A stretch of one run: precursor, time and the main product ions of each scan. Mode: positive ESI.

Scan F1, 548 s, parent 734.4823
74.0971 100
147.1857 11
183.1625 34
185.1594 41
216.2459 5
219.8915 16
314.1826 6

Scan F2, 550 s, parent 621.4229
74.0970 100
75.1001 3
80.9482 2
84.9979 2
147.1857 10
183.1622 56
185.1591 12
323.8480 3
327.9764 3
516.8856 2
590.4032 2

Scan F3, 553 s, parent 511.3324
52.9259 1
65.0942 1
74.0970 5
127.8284 1
203.1435 4
219.1744 20
219.1971 1
249.1382 7
264.1622 7
269.0714 1
292.1567 19
293.1648 4
347.8292 1
511.3323 100

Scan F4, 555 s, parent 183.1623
57.0706 13
72.9377 6
74.0970 100
90.9481 4
95.0494 5
95.0859 4
98.9845 4
105.0338 31
113.9640 26
118.9678 7
131.9744 11
155.9749 5
159.9691 7
168.0930 4

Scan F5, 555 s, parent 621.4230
57.0709 2
66.0474 2
74.0971 100
95.0079 2
138.8969 2
147.1858 8
183.1624 48
185.1603 14
288.2375 2
303.3161 2
371.6864 2

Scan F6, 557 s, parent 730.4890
74.0971 95
101.0020 3
147.1859 15
183.1624 100
185.1593 15
292.2287 5
294.2246 4
303.3287 5
401.2928 4
403.2916 5
506.5255 3
653.0374 3
655.3740 3
718.3276 3

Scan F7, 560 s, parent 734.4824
54.0233 5
68.0703 6
74.0971 100
114.8878 6
147.1860 10
175.1908 7
183.1623 39
185.1591 37
224.2201 7
404.1684 7
424.0501 6
527.1692 6

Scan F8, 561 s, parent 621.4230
54.9284 2
68.8991 2
74.0971 100
114.0345 2
147.1857 8
176.1092 2
183.1625 47
185.1600 10
223.1084 4
425.9596 2
434.4381 2

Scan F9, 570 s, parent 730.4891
74.0970 100
147.1857 12
183.1623 79
185.1593 15
292.2286 4
586.7894 2

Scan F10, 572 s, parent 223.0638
57.0706 75
69.0706 98
81.0705 88
83.0859 82
95.0860 86
107.0858 85
121.1013 100
123.1170 61
135.1171 78
181.1011 66
195.1162 90
205.1588 73
208.1247 67
223.0639 96

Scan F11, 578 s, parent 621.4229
57.0708 3
74.0971 100
147.1859 10
183.1625 55
185.1594 11
315.1300 2
383.9348 2
450.1914 8
621.4168 12

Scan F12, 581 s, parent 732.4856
74.0970 100
147.1856 14
168.9016 3
173.8735 3
183.1623 78
185.1593 40
223.9266 5
294.2256 3
410.4044 3
521.0060 3
573.5651 3
631.4811 3

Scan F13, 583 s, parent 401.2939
57.0704 3
63.0745 2
74.0971 100
109.1017 2
135.8540 2
147.1855 4
183.1621 10
190.1685 3
216.8927 5
216.9182 12
261.0844 3
303.3102 2
343.1299 5
391.8979 3

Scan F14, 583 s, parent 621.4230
74.0971 100
147.1861 9
183.1624 41
185.1594 10
218.1703 14
303.3134 3
621.4167 9

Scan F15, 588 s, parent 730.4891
74.0971 100
75.8817 2
76.9771 2
127.1137 3
147.1860 15
183.1625 86
185.1599 18
223.9263 4
235.9715 3
240.9966 3
292.2283 6
305.9361 2
403.2896 3
650.4566 5

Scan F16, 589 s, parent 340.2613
57.0706 10
63.9807 2
74.0970 100
98.9847 43
155.0474 4
222.8299 5
303.3257 2
313.2372 3

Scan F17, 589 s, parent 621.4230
74.0971 100
147.1855 9
183.1624 37
185.1593 8
185.8597 2
513.1175 2
621.4150 20

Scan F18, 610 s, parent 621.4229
55.0121 2
57.0708 3
74.0970 100
147.1857 9
183.1626 45
185.1595 15
303.3230 4
380.0821 2
383.2578 2

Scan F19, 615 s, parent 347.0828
69.0707 4
93.0707 5
235.0088 14
237.1289 6
251.1436 5
253.0185 13
265.1580 15
293.9589 5
303.3195 8
347.0835 100

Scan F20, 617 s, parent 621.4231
74.0971 100
88.0671 2
147.1859 11
183.1626 47
185.1597 9
249.1753 2

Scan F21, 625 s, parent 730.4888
74.0971 100
147.1857 14
183.1624 94
185.1594 17
292.2287 3
294.2265 4
303.3296 3
403.2956 2

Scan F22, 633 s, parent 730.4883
74.0970 100
147.1856 12
183.1624 83
185.1593 16
216.9144 4
292.2292 5
401.2957 3

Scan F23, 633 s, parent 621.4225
74.0971 100
147.1857 10
183.1624 53
185.1594 14
621.4211 2

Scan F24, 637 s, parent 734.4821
57.0707 2
74.0970 100
80.9485 4
147.1853 15
183.1624 49
184.1656 3
185.1594 50
294.2244 4
303.3321 3
406.8344 2
628.3600 2
670.1974 2

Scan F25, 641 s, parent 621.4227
74.0970 100
147.1859 10
183.1624 53
185.1596 13
217.0933 3
217.1203 5
303.3313 3

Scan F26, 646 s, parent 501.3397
74.0970 68
80.9485 11
95.1203 5
247.9234 5
268.1650 5
501.3334 100

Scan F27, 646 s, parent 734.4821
74.0970 100
75.1004 2
147.1857 14
183.1625 48
184.1649 3
185.1593 42
294.2257 2
303.3176 4

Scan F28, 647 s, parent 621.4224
74.0970 100
147.1856 11
183.1623 60
185.1594 16

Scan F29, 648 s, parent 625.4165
74.0970 100
75.1005 3
147.1858 10
171.0145 5
183.1625 25
185.1595 34
187.1653 2
303.3306 4

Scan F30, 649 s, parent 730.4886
74.0970 100
147.1857 14
183.1624 88
185.1593 17
292.2281 5
294.2251 2
401.2941 2
403.2918 2

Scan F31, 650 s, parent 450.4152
57.0706 8
69.9395 2
74.0970 100
76.0349 3
217.8500 14
303.3149 3

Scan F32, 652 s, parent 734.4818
74.0971 100
75.1004 3
142.1593 3
147.1855 12
183.1624 50
184.1655 3
185.1594 51
218.1745 3
294.2255 4
403.2903 3
405.2890 3

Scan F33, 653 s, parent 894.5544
74.0970 79
147.1857 16
183.1623 100
184.1659 3
185.1594 31
292.2277 7
294.2253 5
401.2936 19
403.2908 26
405.2890 5

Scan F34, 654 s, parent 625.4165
74.0970 100
75.1003 4
147.1859 9
171.0137 2
183.1625 24
185.1593 34
303.3288 2

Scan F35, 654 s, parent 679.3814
74.0971 100
75.1004 4
96.0789 6
132.0553 87
134.0524 19
147.1855 5
183.1622 17
185.1597 7
205.1445 12
218.0335 9
241.1210 12
243.1185 7
350.1865 9
352.1834 6

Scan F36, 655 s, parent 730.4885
74.0970 100
147.1857 14
183.1624 91
185.1594 18
292.2280 6
401.2953 3
403.2914 3

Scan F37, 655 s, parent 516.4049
57.0705 5
74.0970 100
75.1002 4
98.8582 3
147.1843 3
185.1596 12
187.7846 3
217.0322 20
217.0575 5
227.2046 3
303.3238 5

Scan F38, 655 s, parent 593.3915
59.9153 2
74.0970 100
75.0783 2
75.1001 2
87.9583 3
147.1856 11
183.1623 39
185.1597 10
309.3262 3
310.3101 14

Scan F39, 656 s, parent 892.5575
74.0970 70
147.1856 15
183.1624 100
185.1589 15
292.2282 7
303.3344 2
401.2933 21
403.2910 11

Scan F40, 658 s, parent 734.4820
74.0970 100
75.1003 2
142.1591 3
147.1856 13
183.1624 50
184.1655 3
185.1594 51
218.1836 3
294.2255 4

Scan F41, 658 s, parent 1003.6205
74.0970 69
147.1858 15
183.1624 100
185.1597 27
267.2881 4
292.2284 6
294.2256 4
401.2947 31
403.2906 33
405.2922 5
499.3600 4

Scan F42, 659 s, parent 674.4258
74.0970 100
134.0528 2
147.1854 11
183.1624 70
185.1591 16
292.2280 3
294.2252 2
303.3239 7

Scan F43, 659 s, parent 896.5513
74.0970 100
75.1003 3
147.1856 14
183.1623 68
184.1652 3
185.1594 42
292.2284 4
294.2253 6
303.3194 2
401.2928 6
403.2916 17
405.2889 8

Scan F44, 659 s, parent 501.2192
52.0657 3
57.0707 4
74.0970 100
192.8471 3
218.9914 12
287.7495 3
287.9655 3

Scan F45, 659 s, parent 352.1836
51.0053 2
52.8949 3
74.0970 100
75.0094 4
95.0864 3
96.0788 19
132.0553 48
134.0519 23
158.0719 3
195.8243 3
264.8341 3

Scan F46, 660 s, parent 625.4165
74.0970 100
75.1004 4
147.1855 10
183.1623 25
185.1592 38

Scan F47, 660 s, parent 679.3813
57.0707 4
74.0970 100
96.0787 5
132.0552 70
134.0521 15
147.1855 4
183.1621 15
185.1594 4
205.1442 12
217.9255 4
241.1209 11
243.1180 4
350.1868 6
352.1832 6

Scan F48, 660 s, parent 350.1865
54.0110 3
57.0706 4
74.0970 100
96.0788 16
132.0551 69
174.8188 3
179.8122 3
252.7370 3
286.8158 4
348.3275 4

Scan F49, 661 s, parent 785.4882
57.0703 4
74.0970 100
104.1222 3
112.0792 3
147.1853 15
183.1622 86
184.1659 3
185.1591 29
292.2270 6
294.2229 6
309.2763 4
310.2795 4
401.2953 3
403.2910 10

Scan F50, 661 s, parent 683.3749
74.0970 100
95.9919 5
96.0789 7
132.0551 56
134.0522 59
183.1628 13
185.1599 18
205.1441 12
207.1414 16
243.1180 13
313.2969 6
352.1844 8
354.1821 6
536.5986 5

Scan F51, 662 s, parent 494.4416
57.0707 12
74.0971 100
114.0157 2
117.1558 3
217.8114 4
217.8374 13
277.9413 3
283.2632 20
303.3342 5

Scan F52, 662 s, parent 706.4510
57.0706 4
63.9940 2
74.0971 100
75.1005 6
132.0562 2
147.1860 8
183.1626 23
185.1591 18

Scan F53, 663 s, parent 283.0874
57.0706 18
69.0704 3
71.0860 3
74.0970 100
83.0858 3
89.0600 3
95.0858 3
97.1015 4
97.8687 2
121.1015 2
217.2304 15
280.1133 2

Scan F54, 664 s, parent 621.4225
74.0970 100
147.1856 11
183.1624 57
185.1594 14

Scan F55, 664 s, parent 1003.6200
74.0970 73
75.1002 6
89.9024 5
147.1854 14
183.1624 100
185.1591 22
253.7831 6
401.2921 23
403.2891 33
512.3475 6
587.2097 5

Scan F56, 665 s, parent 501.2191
57.0709 3
74.0970 100
156.9328 2
217.8581 10
303.3089 3

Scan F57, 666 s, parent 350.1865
51.8956 4
74.0970 100
96.0789 20
132.0552 77
255.1439 3
303.3305 10

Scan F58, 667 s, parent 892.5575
74.0970 69
147.1857 12
183.1624 100
185.1596 15
292.2274 10
303.3380 3
401.2939 21
403.2911 14

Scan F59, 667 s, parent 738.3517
57.0707 10
74.0970 100
75.0999 2
147.1860 3
185.1584 11
218.9535 9
219.1746 19
240.8342 3
240.9400 3
303.3221 3
401.3629 2
404.3831 3
447.0949 38
481.7456 2

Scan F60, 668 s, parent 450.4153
57.0706 10
74.0971 100
218.9482 11
240.8331 3
303.3362 4
313.8872 2
410.4408 3

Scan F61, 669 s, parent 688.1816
57.0707 18
64.9546 3
74.0971 100
89.0605 8
101.1390 3
216.9029 25
219.1749 7
303.3436 5
331.7744 4

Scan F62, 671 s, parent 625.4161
74.0970 100
75.1003 3
147.1852 10
183.1623 28
184.1657 2
185.1593 39

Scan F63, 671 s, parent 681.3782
74.0970 100
75.1006 5
96.0788 6
132.0552 53
134.0523 28
183.1621 11
185.1592 5
205.1442 9
207.1416 5
241.1211 6
243.1186 8
352.1816 8
389.0945 11
390.0972 14

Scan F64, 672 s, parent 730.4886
74.0970 100
147.1855 13
183.1622 95
185.1593 19
292.2274 5
294.2256 2
401.2921 3
403.2920 3

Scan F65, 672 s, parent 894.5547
74.0970 93
147.1856 16
183.1623 100
184.1665 2
185.1593 28
292.2274 10
294.2257 6
303.3301 6
401.2936 22
403.2912 26
405.2892 5

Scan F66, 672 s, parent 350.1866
74.0971 100
96.0788 16
116.0533 4
132.0552 71
177.9355 3
219.9581 7
303.3129 4
350.1843 4

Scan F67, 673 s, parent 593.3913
74.0970 100
91.0577 3
114.8885 2
147.1856 9
183.1623 57
185.1594 13
210.7569 3
303.3174 3
310.3133 5
511.2686 2

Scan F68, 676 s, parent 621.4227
74.0970 100
147.1856 10
183.1624 53
185.1594 13

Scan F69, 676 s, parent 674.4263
74.0971 100
132.0553 5
147.1856 9
183.1625 83
184.1657 4
185.1591 17
220.1414 7
220.1663 6
246.7859 4

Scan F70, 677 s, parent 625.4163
74.0970 100
75.1004 2
147.1857 11
171.0144 3
183.1624 29
185.1593 42

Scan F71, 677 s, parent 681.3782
57.0708 3
74.0970 100
75.1003 5
96.0787 6
132.0553 47
134.0522 22
183.1626 9
185.1591 4
205.1441 6
207.1411 4
241.1216 3
243.1184 6
350.1898 3
352.1828 6

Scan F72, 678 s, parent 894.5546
74.0970 84
147.1860 16
183.1622 100
185.1415 5
185.1590 32
193.9672 3
249.7773 4
292.2274 5
294.2245 4
303.3379 8
401.2920 14
403.2917 18
405.2836 4
514.5787 4

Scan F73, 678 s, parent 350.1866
59.0484 3
62.9648 4
74.0970 100
96.0784 11
132.0552 66
136.9158 4
166.0157 4
167.8215 5
202.9716 4
235.9683 4

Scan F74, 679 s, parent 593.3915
74.0971 100
118.9686 6
147.1860 12
148.1262 7
183.1621 47
185.1603 7
542.2782 7

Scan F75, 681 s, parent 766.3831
57.0707 12
74.0971 100
79.1052 4
158.0260 4
219.1745 19
236.9801 5
475.1264 63

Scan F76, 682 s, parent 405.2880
57.0705 4
71.0857 2
74.0970 100
75.1005 3
79.0648 2
82.9448 2
138.1274 2
147.1854 5
183.1626 5
185.1592 8
303.3169 4

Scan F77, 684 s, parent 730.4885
74.0970 100
147.1859 13
165.1726 2
183.1624 75
185.1587 14
217.9337 11
292.2286 5
403.2918 3
467.7361 2
577.3902 3
605.4263 3

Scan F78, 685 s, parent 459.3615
57.0706 19
74.0970 100
132.0553 3
235.0518 24
291.1143 22
347.1770 31

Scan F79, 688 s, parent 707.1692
73.0474 3
74.0970 23
80.9486 3
96.9685 3
166.9880 3
357.1506 4
594.6282 3
707.1694 100

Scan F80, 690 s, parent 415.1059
74.0970 4
80.9485 27
96.9141 3
303.3181 5
357.1472 100

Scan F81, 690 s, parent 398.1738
74.0970 14
218.1428 25
357.1471 100
398.1729 10

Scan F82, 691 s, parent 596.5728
57.0706 8
66.0490 6
74.0969 80
80.9481 7
94.9027 7
154.9280 5
210.1851 100
219.1736 8
227.2113 29
303.3329 12
491.4600 7

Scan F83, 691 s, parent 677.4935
53.9672 2
57.0706 4
74.0970 100
132.0562 3
138.9971 3
171.2108 2
303.3167 7
305.2952 4
306.2432 3
306.2779 13
323.3056 4
328.0779 2
350.0038 2

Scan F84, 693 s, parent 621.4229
74.0970 100
147.1855 10
160.0233 2
183.1621 42
185.1592 9
192.1095 2
218.9419 8
298.0479 2
384.1949 2
621.4140 4

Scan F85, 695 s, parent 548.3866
57.0706 13
63.0346 4
64.9138 5
74.0971 100
80.9486 6
217.9679 14
217.9935 9
303.3199 6

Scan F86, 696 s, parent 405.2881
71.0062 6
74.0971 100
82.9452 8
185.1603 7

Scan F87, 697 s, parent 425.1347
67.0704 5
216.9526 42
256.8707 6
303.3385 12
357.1468 100
398.1747 6

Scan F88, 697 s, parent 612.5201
57.0706 16
59.8984 4
74.0971 100
130.9933 5
217.1600 9
217.1857 15
255.2311 7
280.2201 4
283.2640 6
303.3272 10
423.3567 5

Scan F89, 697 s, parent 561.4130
74.0969 11
78.0660 5
254.1652 5
313.6871 6
357.1455 10
405.2600 23
420.1519 5
516.6743 5
561.4063 100

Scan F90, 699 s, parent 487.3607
74.0970 22
117.9189 4
134.0886 4
303.3261 16
357.4238 4
422.8177 4
487.3623 100

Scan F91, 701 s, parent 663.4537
55.0283 4
57.0705 21
218.2711 2
251.0474 4
327.0781 44
383.1406 53
439.2032 67
495.1823 3
495.2661 100
495.3518 3
551.2377 2
551.3287 35
607.3915 8
663.4620 8

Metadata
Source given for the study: environmental samples
Acquired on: Q Exactive HF
Preparation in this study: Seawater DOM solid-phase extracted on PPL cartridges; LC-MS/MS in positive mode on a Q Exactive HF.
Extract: PPL solid-phase extraction
Setting: incubation experiment E1
Material: seawater dissolved organic matter
Method: LC-MS/MS positive mode, Q Exactive HF
Project: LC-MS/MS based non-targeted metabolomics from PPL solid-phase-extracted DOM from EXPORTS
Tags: DOM, LC-MS/MS
